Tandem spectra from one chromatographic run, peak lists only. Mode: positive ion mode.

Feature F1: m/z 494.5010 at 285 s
72.0493 | 12
236.1368 | 10
406.3974 | 100
407.3983 | 46
408.4142 | 79
409.4178 | 23
420.4157 | 10
423.4278 | 9
425.4442 | 5
477.4751 | 62
478.4789 | 16
479.4857 | 36
480.4981 | 8
494.5000 | 63

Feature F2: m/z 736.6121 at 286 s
148.9906 | 5
236.1329 | 20
437.1927 | 10
438.1892 | 5
456.3604 | 8
473.2027 | 8
474.3699 | 40
475.3815 | 25
480.3665 | 11
498.3851 | 14
499.3788 | 13
599.5055 | 21
600.4969 | 8
736.6082 | 100

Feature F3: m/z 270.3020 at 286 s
85.0707 | 1
102.1010 | 2
136.0371 | 3
184.1873 | 3
186.2026 | 29
187.2050 | 3
270.3026 | 100

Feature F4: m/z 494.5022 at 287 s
72.0490 | 6
236.1377 | 12
406.3987 | 100
407.4009 | 29
408.4127 | 89
409.4123 | 13
420.4131 | 6
423.4285 | 4
425.4411 | 8
477.4757 | 45
478.4737 | 19
479.4850 | 27
480.4918 | 6
494.4998 | 60

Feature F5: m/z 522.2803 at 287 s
72.0489 | 4
184.0541 | 100
185.0572 | 11
337.2661 | 7
338.2691 | 4
433.2842 | 4
434.4309 | 24
435.4366 | 7
451.4523 | 4
505.5065 | 23
506.5089 | 10
520.3431 | 5

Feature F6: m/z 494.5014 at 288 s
112.0855 | 4
236.1332 | 16
406.3973 | 100
407.4007 | 36
408.4130 | 88
409.4194 | 24
420.4180 | 12
423.4246 | 4
424.4317 | 4
425.4395 | 6
477.4750 | 35
478.4786 | 19
479.4907 | 35
494.4982 | 73

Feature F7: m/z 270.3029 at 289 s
136.0366 | 7
173.0238 | 5
184.1882 | 6
186.2015 | 46
187.2138 | 5
212.2245 | 5
270.3011 | 100

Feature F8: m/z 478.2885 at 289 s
81.0401 | 4
95.0585 | 7
98.9568 | 6
109.0737 | 5
123.0907 | 4
123.9915 | 4
173.0027 | 5
216.0456 | 4
263.2219 | 5
306.2683 | 26
307.2719 | 4
337.2639 | 100
338.2674 | 27
339.2676 | 5

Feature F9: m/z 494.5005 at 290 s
72.0484 | 6
112.0849 | 7
236.1327 | 11
406.3983 | 100
407.4032 | 22
408.4122 | 67
409.4164 | 16
420.4126 | 6
423.4206 | 6
477.4747 | 33
478.4724 | 8
479.4882 | 26
480.5006 | 7
494.5008 | 44

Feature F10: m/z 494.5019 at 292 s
72.0495 | 7
112.0855 | 5
236.1305 | 11
406.3981 | 100
407.3982 | 30
408.4137 | 89
409.4192 | 26
420.4155 | 8
423.4261 | 7
477.4723 | 55
478.4774 | 11
479.4910 | 32
480.4954 | 10
494.4984 | 57

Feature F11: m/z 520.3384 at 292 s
86.0676 | 8
104.0793 | 27
124.9748 | 5
184.0542 | 100
185.0585 | 7
431.2720 | 6
433.2812 | 5
434.4312 | 34
435.4381 | 7
436.4388 | 5
503.3329 | 5
505.5051 | 21
506.5105 | 8
520.3397 | 15

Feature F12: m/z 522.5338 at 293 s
104.0792 | 12
124.9764 | 6
184.0539 | 38
185.0565 | 8
337.2629 | 6
432.2709 | 8
433.2835 | 12
434.4296 | 100
435.4337 | 43
436.4502 | 8
451.4571 | 10
505.5038 | 45
506.5083 | 20
522.5344 | 44

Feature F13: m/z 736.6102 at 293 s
134.9788 | 5
236.1332 | 14
437.1906 | 7
456.3666 | 3
457.3613 | 4
465.1785 | 4
474.3736 | 41
475.3780 | 16
481.3666 | 4
498.3790 | 14
499.3830 | 9
599.5054 | 10
600.5093 | 6
736.6109 | 100

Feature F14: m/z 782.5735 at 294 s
184.0542 | 100
185.0575 | 4
207.9799 | 9
697.5367 | 17
698.5430 | 6
782.5745 | 10

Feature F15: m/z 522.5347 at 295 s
72.0480 | 3
104.0807 | 5
184.0533 | 8
337.2707 | 4
339.2784 | 6
433.2849 | 7
434.4301 | 100
435.4351 | 30
451.4684 | 3
452.4572 | 5
505.5047 | 43
506.5120 | 10
507.5133 | 3
522.5346 | 29

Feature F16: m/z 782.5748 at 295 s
184.0539 | 100
185.0597 | 4
207.9806 | 12
697.5402 | 11
698.5402 | 4
782.5747 | 7

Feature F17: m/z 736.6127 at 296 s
144.0820 | 4
184.0531 | 6
236.1335 | 17
437.1895 | 4
456.3723 | 5
474.3750 | 32
475.3765 | 11
480.3662 | 6
498.3738 | 14
499.3842 | 6
500.3837 | 4
599.4988 | 11
600.5131 | 7
736.6108 | 100

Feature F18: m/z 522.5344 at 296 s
104.0776 | 4
184.0554 | 8
433.2875 | 9
434.2826 | 3
434.4308 | 100
435.4331 | 24
451.4573 | 5
505.5082 | 32
506.5099 | 13
507.5164 | 4
522.5312 | 42

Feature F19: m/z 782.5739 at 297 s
184.0540 | 100
185.0580 | 7
207.9799 | 11
697.5378 | 14
698.5475 | 4
782.5781 | 9

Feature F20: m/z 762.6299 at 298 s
236.1325 | 12
239.2210 | 4
263.2235 | 7
313.2643 | 5
350.2595 | 10
498.3750 | 13
499.3763 | 6
500.3904 | 35
501.3979 | 9
575.5018 | 100
576.5061 | 33
577.5127 | 8
672.5318 | 8
762.6284 | 86

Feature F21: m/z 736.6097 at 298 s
134.9770 | 3
184.0551 | 5
236.1336 | 13
456.3603 | 5
473.1869 | 3
474.3728 | 33
475.3774 | 7
480.3685 | 2
498.3715 | 10
499.3784 | 3
599.5012 | 11
600.5085 | 9
734.6122 | 4
736.6116 | 100

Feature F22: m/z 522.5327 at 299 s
72.0492 | 6
106.0253 | 4
184.0530 | 9
339.2791 | 21
433.2858 | 24
434.3148 | 4
434.4312 | 100
435.4333 | 41
436.4381 | 8
451.4573 | 8
505.5136 | 47
506.5067 | 21
520.3525 | 8
522.5358 | 46

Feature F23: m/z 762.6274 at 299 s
123.0926 | 5
236.1340 | 11
263.2265 | 5
313.2617 | 6
350.2603 | 6
498.3711 | 12
499.3793 | 5
500.3925 | 32
501.3958 | 7
575.5022 | 80
576.5059 | 36
577.5028 | 7
672.5248 | 10
762.6271 | 100

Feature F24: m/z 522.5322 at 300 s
184.0551 | 7
337.2675 | 9
339.2794 | 13
433.2856 | 30
434.2894 | 9
434.4315 | 100
435.4337 | 45
436.4349 | 7
451.4561 | 10
452.4565 | 8
505.5050 | 47
506.5072 | 13
520.3527 | 10
522.5359 | 57

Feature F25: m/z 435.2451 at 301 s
81.0398 | 13
93.0432 | 6
95.0573 | 23
98.9567 | 28
109.0751 | 12
123.0922 | 9
147.0945 | 9
149.1098 | 7
154.9889 | 25
173.0005 | 6
245.2108 | 6
263.2224 | 17
337.2633 | 100
338.2682 | 21

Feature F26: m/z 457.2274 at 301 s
81.0413 | 6
91.0251 | 6
95.0575 | 10
109.0747 | 4
120.9399 | 18
176.9700 | 4
194.9849 | 11
263.2256 | 6
337.2624 | 100
338.2678 | 26
339.2702 | 8
359.2472 | 7
439.2184 | 5
457.2276 | 31

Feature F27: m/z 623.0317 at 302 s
289.9296 | 6
331.9434 | 11
351.9520 | 6
393.9641 | 20
413.9735 | 10
415.9665 | 11
455.9812 | 15
457.9786 | 5
475.9886 | 14
477.9859 | 33
540.0046 | 76
541.0078 | 6
558.0147 | 23
623.0322 | 100

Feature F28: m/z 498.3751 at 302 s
144.0787 | 4
236.1338 | 100
237.1366 | 11
407.4023 | 4
408.4140 | 20
409.4157 | 4
479.4888 | 7
480.3644 | 10
481.3686 | 3
496.5155 | 5
498.3753 | 38

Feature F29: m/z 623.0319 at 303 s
331.9440 | 9
351.9545 | 6
393.9628 | 18
413.9698 | 11
415.9645 | 13
455.9840 | 13
473.1937 | 6
475.9891 | 17
477.9869 | 30
478.9788 | 5
540.0045 | 87
541.0082 | 10
558.0146 | 28
623.0306 | 100

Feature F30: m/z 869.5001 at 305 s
98.9562 | 6
109.0745 | 3
121.0751 | 3
154.9883 | 47
172.9999 | 10
184.0537 | 4
245.2117 | 16
246.2158 | 4
263.2225 | 57
264.2257 | 14
337.2639 | 100
338.2678 | 27
417.2332 | 10
418.2352 | 4

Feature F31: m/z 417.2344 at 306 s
79.0226 | 9
81.0387 | 14
93.0430 | 9
95.0583 | 24
98.9565 | 50
109.0747 | 9
119.0591 | 14
133.0754 | 9
154.9886 | 100
161.1112 | 9
163.1286 | 7
245.2116 | 12
263.2220 | 20
264.2236 | 6

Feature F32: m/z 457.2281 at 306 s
81.0397 | 3
95.0586 | 4
98.9556 | 4
120.9406 | 10
176.9717 | 9
194.9839 | 38
337.1982 | 3
337.2624 | 58
338.2679 | 13
377.2595 | 14
378.2644 | 4
439.2203 | 12
440.2212 | 4
457.2282 | 100

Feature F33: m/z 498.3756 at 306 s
144.0791 | 5
236.1338 | 100
237.1370 | 12
337.2629 | 3
408.4132 | 13
479.4901 | 7
480.3639 | 15
481.3659 | 6
496.5164 | 4
498.3752 | 86

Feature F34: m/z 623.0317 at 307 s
289.9311 | 7
331.9450 | 11
351.9508 | 8
393.9637 | 19
413.9688 | 13
415.9672 | 13
455.9822 | 17
457.9795 | 7
475.9901 | 20
477.9835 | 37
540.0038 | 96
541.0016 | 8
558.0152 | 24
623.0314 | 100

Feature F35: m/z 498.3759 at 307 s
95.0567 | 3
144.0783 | 5
236.1341 | 100
237.1367 | 13
337.2638 | 3
407.4012 | 9
408.4133 | 43
409.4165 | 13
479.4884 | 15
480.3621 | 14
481.3691 | 4
495.5020 | 4
496.5169 | 14
498.3768 | 74

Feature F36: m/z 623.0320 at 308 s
289.9318 | 6
331.9471 | 11
351.9518 | 6
393.9644 | 19
413.9703 | 12
415.9676 | 12
455.9836 | 16
457.9791 | 5
475.9872 | 15
477.9849 | 32
540.0043 | 89
541.0100 | 8
558.0146 | 32
623.0326 | 100

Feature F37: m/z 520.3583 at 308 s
134.9797 | 5
184.0520 | 8
417.2908 | 22
433.2867 | 96
434.2905 | 28
434.4308 | 100
435.2974 | 6
435.4366 | 18
451.4567 | 10
461.2766 | 5
473.2039 | 6
505.5070 | 55
506.5141 | 7
520.3572 | 21

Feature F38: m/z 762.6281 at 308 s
236.1340 | 11
263.2252 | 5
480.3667 | 5
498.3751 | 14
499.3777 | 4
500.3908 | 33
501.3955 | 6
575.5011 | 84
576.5038 | 36
577.5105 | 8
672.5325 | 9
759.5933 | 7
760.6038 | 5
762.6304 | 100

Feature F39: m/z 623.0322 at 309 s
289.9324 | 6
331.9431 | 11
351.9509 | 9
393.9637 | 20
413.9699 | 12
415.9668 | 13
455.9834 | 18
457.9802 | 6
475.9911 | 21
477.9848 | 36
540.0035 | 93
541.0052 | 9
558.0136 | 29
623.0310 | 100

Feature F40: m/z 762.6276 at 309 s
95.0576 | 5
236.1341 | 11
239.2194 | 5
263.2196 | 5
498.3774 | 19
499.3731 | 5
500.3899 | 27
501.3958 | 8
575.5028 | 77
576.5057 | 38
672.5300 | 11
759.5953 | 7
760.6045 | 6
762.6269 | 100

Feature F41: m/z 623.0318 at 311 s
287.9374 | 6
289.9320 | 9
331.9435 | 11
351.9538 | 9
393.9637 | 19
413.9703 | 16
415.9664 | 15
455.9823 | 17
475.9898 | 20
477.9854 | 40
540.0035 | 91
541.0062 | 9
558.0151 | 29
623.0314 | 100

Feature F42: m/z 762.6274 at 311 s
236.1326 | 11
263.2257 | 6
350.2585 | 6
498.3759 | 16
499.3786 | 5
500.3922 | 37
501.3939 | 8
575.5018 | 72
576.5048 | 34
577.5142 | 6
672.5289 | 10
673.5255 | 4
759.5970 | 7
762.6258 | 100

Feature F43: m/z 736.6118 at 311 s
144.0774 | 2
236.1348 | 8
237.1382 | 2
456.3647 | 4
473.1935 | 3
474.3752 | 29
475.3802 | 8
480.3594 | 4
481.3672 | 2
498.3761 | 14
499.3777 | 6
599.5023 | 15
600.5131 | 2
736.6110 | 100

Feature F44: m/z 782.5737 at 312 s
184.0538 | 100
185.0584 | 6
207.9813 | 5
697.5401 | 16
698.5424 | 8
782.5710 | 11

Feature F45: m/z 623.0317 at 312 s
269.9239 | 6
289.9314 | 8
331.9428 | 10
351.9512 | 11
393.9628 | 20
413.9717 | 15
415.9683 | 14
455.9832 | 18
475.9888 | 22
477.9849 | 37
540.0047 | 100
541.0041 | 8
558.0159 | 31
623.0320 | 100

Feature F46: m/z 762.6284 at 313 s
236.1346 | 10
239.2233 | 5
263.2239 | 5
480.3614 | 5
498.3748 | 14
499.3782 | 4
500.3929 | 30
501.3943 | 13
575.5010 | 69
576.5042 | 26
577.5154 | 4
672.5285 | 9
759.6008 | 9
762.6283 | 100

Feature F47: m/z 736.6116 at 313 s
184.0533 | 4
236.1342 | 9
456.3605 | 6
473.1906 | 3
474.3743 | 35
475.3777 | 9
476.3904 | 2
480.3668 | 5
481.3677 | 3
498.3755 | 13
499.3807 | 2
599.5032 | 9
600.5015 | 5
736.6111 | 100

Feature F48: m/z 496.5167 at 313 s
72.0491 | 6
236.1330 | 13
406.3978 | 74
407.3991 | 24
408.4129 | 100
409.4156 | 29
420.4125 | 7
425.4370 | 7
477.4717 | 40
478.4807 | 9
479.4889 | 36
480.4926 | 14
494.5008 | 57
496.5166 | 38

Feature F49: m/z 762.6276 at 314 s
184.0549 | 4
236.1336 | 14
480.3690 | 6
482.3814 | 4
498.3754 | 18
499.3790 | 6
500.3909 | 38
501.3950 | 13
575.5014 | 71
576.5055 | 31
577.5054 | 6
672.5248 | 11
759.5988 | 7
762.6277 | 100

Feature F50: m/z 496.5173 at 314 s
72.0499 | 8
236.1338 | 12
406.3975 | 60
407.4008 | 23
408.4133 | 100
409.4147 | 26
423.4281 | 5
425.4435 | 12
477.4730 | 31
478.4751 | 9
479.4895 | 33
480.4930 | 17
494.5007 | 37
496.5155 | 31

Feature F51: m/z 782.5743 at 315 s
184.0541 | 100
185.0575 | 4
207.9808 | 8
697.5403 | 18
698.5421 | 9
782.5692 | 8

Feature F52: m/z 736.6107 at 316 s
144.0789 | 3
184.0551 | 3
236.1330 | 16
237.1369 | 3
456.3641 | 6
473.1915 | 3
474.3738 | 38
475.3768 | 15
480.3641 | 6
498.3746 | 13
499.3796 | 4
599.5037 | 9
600.5052 | 4
736.6111 | 100

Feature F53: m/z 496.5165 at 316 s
72.0500 | 10
236.1335 | 14
406.3985 | 68
407.4009 | 20
408.4143 | 100
409.2852 | 14
409.4159 | 22
425.4425 | 8
477.4748 | 22
478.4775 | 8
479.4908 | 29
480.4948 | 13
494.4998 | 37
496.5172 | 36

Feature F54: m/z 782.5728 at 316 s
184.0541 | 100
185.0571 | 6
207.9819 | 7
697.5397 | 20
698.5412 | 9
710.5685 | 3
782.5704 | 7

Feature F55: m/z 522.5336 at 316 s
72.0505 | 5
184.0578 | 4
433.2838 | 12
434.4302 | 100
435.4337 | 32
436.4299 | 6
451.4569 | 13
505.5074 | 41
506.5065 | 18
522.5342 | 54

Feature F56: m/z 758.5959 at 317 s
184.0556 | 10
236.1344 | 12
239.2194 | 5
263.2254 | 5
350.2555 | 5
498.3722 | 16
500.3929 | 31
575.5015 | 100
576.5084 | 33
577.5082 | 7
671.5241 | 42
672.5249 | 19
684.5577 | 8
758.5961 | 31

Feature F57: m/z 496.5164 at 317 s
72.0499 | 10
236.1346 | 9
406.3982 | 61
407.4001 | 27
408.4133 | 100
409.4169 | 34
420.4121 | 6
425.4395 | 6
477.4736 | 27
478.4791 | 7
479.4890 | 38
480.4909 | 14
494.5008 | 36
496.5150 | 33

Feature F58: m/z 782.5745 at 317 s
184.0541 | 100
185.0569 | 5
207.9794 | 8
697.5416 | 19
698.5410 | 11
710.5760 | 3
782.5750 | 7

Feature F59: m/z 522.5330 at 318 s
184.0540 | 3
433.2859 | 7
434.4315 | 100
435.3004 | 9
435.4352 | 37
436.3053 | 5
436.4290 | 4
451.4594 | 10
452.4652 | 3
505.5050 | 39
506.5052 | 12
522.5331 | 44

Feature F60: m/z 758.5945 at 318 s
184.0535 | 13
236.1338 | 12
239.2189 | 6
263.2256 | 7
482.3811 | 8
498.3741 | 20
500.3928 | 37
501.3918 | 8
575.5021 | 100
576.5078 | 34
671.5231 | 46
672.5284 | 15
684.5530 | 8
758.5920 | 32

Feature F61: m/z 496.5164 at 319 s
72.0496 | 10
236.1326 | 19
406.3979 | 56
407.3987 | 21
408.4141 | 100
409.4161 | 33
410.4215 | 6
425.4450 | 6
477.4715 | 23
478.4768 | 9
479.4889 | 30
480.4926 | 11
494.5004 | 32
496.5158 | 30

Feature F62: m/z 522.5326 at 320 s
184.0538 | 3
433.2863 | 11
434.4296 | 100
435.2946 | 4
435.4326 | 37
436.4412 | 4
451.4621 | 8
505.5073 | 33
506.5083 | 16
522.5323 | 52

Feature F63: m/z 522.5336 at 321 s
184.0551 | 7
433.2866 | 6
434.4300 | 100
435.2995 | 6
435.4353 | 24
436.4391 | 3
451.4531 | 5
505.5064 | 36
506.5058 | 19
522.5314 | 38

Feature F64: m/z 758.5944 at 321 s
184.0552 | 8
236.1351 | 13
263.2244 | 5
480.3618 | 6
498.3738 | 21
500.3915 | 39
501.3937 | 10
575.5015 | 100
576.5054 | 41
671.5238 | 51
672.5219 | 28
673.5303 | 5
684.5549 | 7
758.5928 | 36

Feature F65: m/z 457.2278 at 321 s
120.9405 | 25
121.0712 | 9
135.0914 | 12
154.9207 | 9
154.9886 | 36
194.9849 | 41
247.2266 | 11
265.2337 | 9
337.2653 | 32
339.2810 | 100
340.2823 | 33
378.2581 | 9
441.2324 | 17
457.2297 | 45

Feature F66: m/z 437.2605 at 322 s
81.0401 | 11
83.0543 | 7
95.0580 | 12
98.9562 | 49
109.0750 | 10
121.0748 | 13
135.0932 | 15
154.9887 | 80
173.0010 | 11
247.2244 | 8
265.2378 | 16
337.2641 | 24
339.2802 | 100
340.2821 | 17

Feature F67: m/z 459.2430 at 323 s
95.0565 | 7
120.9416 | 12
135.0938 | 6
176.9749 | 5
194.9838 | 31
337.1983 | 5
337.2639 | 12
339.2797 | 72
340.2838 | 20
377.2578 | 8
379.2725 | 11
441.2336 | 10
457.2259 | 26
459.2437 | 100

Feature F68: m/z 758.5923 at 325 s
184.0560 | 10
236.1341 | 17
480.3633 | 8
482.3822 | 9
498.3758 | 25
500.3918 | 43
501.3967 | 9
575.5029 | 100
576.5061 | 34
671.5225 | 63
672.5278 | 31
673.5328 | 7
684.5579 | 9
758.5939 | 44

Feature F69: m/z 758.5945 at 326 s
184.0533 | 14
236.1322 | 14
337.2645 | 8
482.3803 | 8
498.3762 | 27
500.3914 | 51
501.3960 | 12
575.5021 | 100
576.5050 | 40
671.5225 | 63
672.5251 | 35
673.5270 | 10
684.5577 | 12
758.5934 | 48

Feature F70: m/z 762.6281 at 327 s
236.1335 | 14
480.3640 | 5
482.3815 | 7
498.3758 | 15
499.3810 | 4
500.3926 | 36
501.3968 | 13
575.5023 | 40
576.5064 | 16
577.5099 | 4
672.5271 | 12
759.5991 | 10
760.5975 | 4
762.6272 | 100

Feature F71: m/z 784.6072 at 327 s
184.0542 | 100
185.0568 | 7
207.9808 | 6
697.5382 | 23
698.5430 | 11
710.5715 | 4
782.5677 | 7
784.6083 | 19

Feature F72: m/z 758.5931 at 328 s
184.0546 | 12
236.1349 | 17
239.2224 | 9
482.3812 | 9
498.3777 | 23
500.3914 | 51
501.3959 | 14
575.5010 | 100
576.5045 | 38
599.5012 | 8
671.5228 | 68
672.5305 | 27
684.5533 | 10
758.5906 | 41

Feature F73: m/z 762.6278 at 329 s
236.1347 | 10
480.3653 | 4
482.3839 | 4
498.3757 | 16
499.3811 | 6
500.3912 | 34
501.3918 | 12
575.5012 | 39
576.5045 | 16
672.5275 | 11
673.5257 | 3
759.5950 | 8
760.6050 | 4
762.6267 | 100

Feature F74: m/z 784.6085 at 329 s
184.0539 | 100
185.0576 | 7
207.9809 | 6
697.5395 | 25
698.5424 | 11
710.5733 | 3
782.5712 | 8
784.6081 | 19

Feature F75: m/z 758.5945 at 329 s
184.0535 | 7
236.1341 | 14
350.2598 | 7
498.3761 | 24
499.3825 | 7
500.3927 | 42
501.4026 | 10
575.5017 | 100
576.5053 | 34
671.5220 | 65
672.5300 | 31
673.5273 | 8
684.5494 | 12
758.5937 | 46

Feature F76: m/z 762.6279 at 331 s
184.0539 | 3
236.1336 | 15
480.3658 | 5
482.3803 | 5
498.3751 | 17
499.3795 | 6
500.3916 | 38
501.3946 | 14
575.5029 | 35
576.5067 | 16
671.5236 | 4
672.5253 | 12
759.5967 | 9
762.6276 | 100

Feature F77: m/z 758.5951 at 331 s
184.0536 | 10
236.1352 | 14
480.3698 | 9
498.3751 | 26
499.3779 | 8
500.3911 | 47
501.3947 | 13
575.5032 | 100
576.5049 | 38
671.5218 | 71
672.5278 | 35
673.5275 | 7
684.5560 | 16
758.5930 | 48

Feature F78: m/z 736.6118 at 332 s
184.0556 | 2
236.1333 | 12
263.2243 | 2
456.3633 | 4
457.3712 | 2
474.3755 | 36
475.3801 | 12
476.3777 | 2
480.3615 | 3
498.3759 | 12
499.3769 | 5
599.5029 | 8
600.5093 | 2
736.6108 | 100

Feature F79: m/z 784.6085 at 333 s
184.0539 | 100
185.0569 | 6
207.9798 | 6
697.5389 | 25
698.5419 | 13
710.5720 | 3
782.5742 | 7
784.6080 | 19

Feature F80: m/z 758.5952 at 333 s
184.0520 | 11
236.1340 | 20
337.2619 | 9
480.3652 | 8
482.3807 | 10
498.3768 | 30
500.3910 | 68
501.3961 | 14
575.5018 | 100
576.5051 | 34
671.5242 | 78
672.5262 | 36
684.5553 | 11
758.5933 | 52

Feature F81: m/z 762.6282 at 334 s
236.1341 | 10
480.3643 | 4
482.3776 | 5
498.3757 | 16
499.3795 | 6
500.3922 | 32
501.3944 | 12
575.5018 | 30
576.5067 | 13
672.5271 | 10
673.5298 | 3
759.5962 | 6
760.6028 | 4
762.6271 | 100

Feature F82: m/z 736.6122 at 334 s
144.0789 | 2
236.1341 | 12
456.3617 | 5
473.1958 | 2
474.3745 | 38
475.3783 | 12
476.3820 | 2
480.3650 | 5
481.3621 | 2
498.3760 | 11
499.3801 | 5
599.5024 | 9
600.5095 | 3
736.6113 | 100

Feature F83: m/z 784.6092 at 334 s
184.0542 | 100
185.0570 | 6
207.9809 | 6
697.5385 | 28
698.5411 | 13
699.5470 | 3
710.5753 | 4
782.5699 | 6
784.6094 | 20

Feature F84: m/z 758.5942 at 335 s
184.0535 | 13
236.1349 | 17
480.3608 | 9
482.3799 | 8
498.3764 | 31
500.3923 | 58
501.3934 | 14
575.5023 | 100
576.5056 | 36
671.5246 | 85
672.5273 | 42
684.5554 | 14
685.5556 | 9
758.5930 | 52

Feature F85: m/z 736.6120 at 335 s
236.1336 | 16
237.1376 | 3
456.3647 | 6
457.3687 | 2
473.1921 | 2
474.3761 | 41
475.3810 | 12
476.3808 | 3
480.3635 | 5
498.3767 | 17
499.3792 | 6
599.5020 | 11
600.5048 | 3
736.6117 | 100

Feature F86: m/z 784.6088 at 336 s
184.0542 | 100
185.0568 | 6
207.9807 | 5
697.5398 | 30
698.5438 | 16
699.5457 | 3
710.5688 | 3
782.5728 | 7
784.6085 | 21

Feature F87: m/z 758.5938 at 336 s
184.0534 | 17
236.1342 | 23
480.3675 | 12
498.3746 | 33
500.3929 | 70
501.3977 | 13
575.5021 | 100
576.5073 | 31
599.5042 | 9
671.5242 | 94
672.5276 | 44
673.5299 | 10
684.5579 | 12
758.5952 | 61

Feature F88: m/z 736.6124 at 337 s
144.0794 | 2
184.0552 | 2
236.1339 | 14
456.3618 | 6
457.3707 | 2
474.3748 | 35
475.3780 | 12
476.3805 | 3
480.3642 | 4
498.3782 | 15
499.3751 | 5
599.5032 | 7
600.5059 | 2
736.6110 | 100

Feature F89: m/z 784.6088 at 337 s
184.0539 | 100
185.0576 | 7
207.9801 | 5
697.5413 | 28
698.5433 | 13
699.5464 | 3
710.5707 | 4
782.5729 | 8
784.6077 | 24

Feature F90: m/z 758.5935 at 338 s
184.0541 | 15
236.1351 | 23
482.3799 | 13
498.3756 | 37
499.3784 | 9
500.3911 | 62
501.3945 | 18
575.5018 | 100
576.5060 | 36
671.5235 | 89
672.5266 | 39
673.5283 | 11
684.5524 | 17
758.5934 | 66

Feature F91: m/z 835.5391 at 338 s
95.0576 | 5
123.0909 | 4
184.0548 | 13
239.2222 | 7
263.2211 | 4
575.5020 | 100
576.5054 | 52
577.5112 | 11

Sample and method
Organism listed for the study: Several mushrooms species
MS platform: impact HD
Setting: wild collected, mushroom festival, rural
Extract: methanol
Material: mushroom fruiting body tissue
Data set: Mount Pisgah Mushrooms 2019 Samples
Tags: Mushrooms, Mount Pisgah
Repository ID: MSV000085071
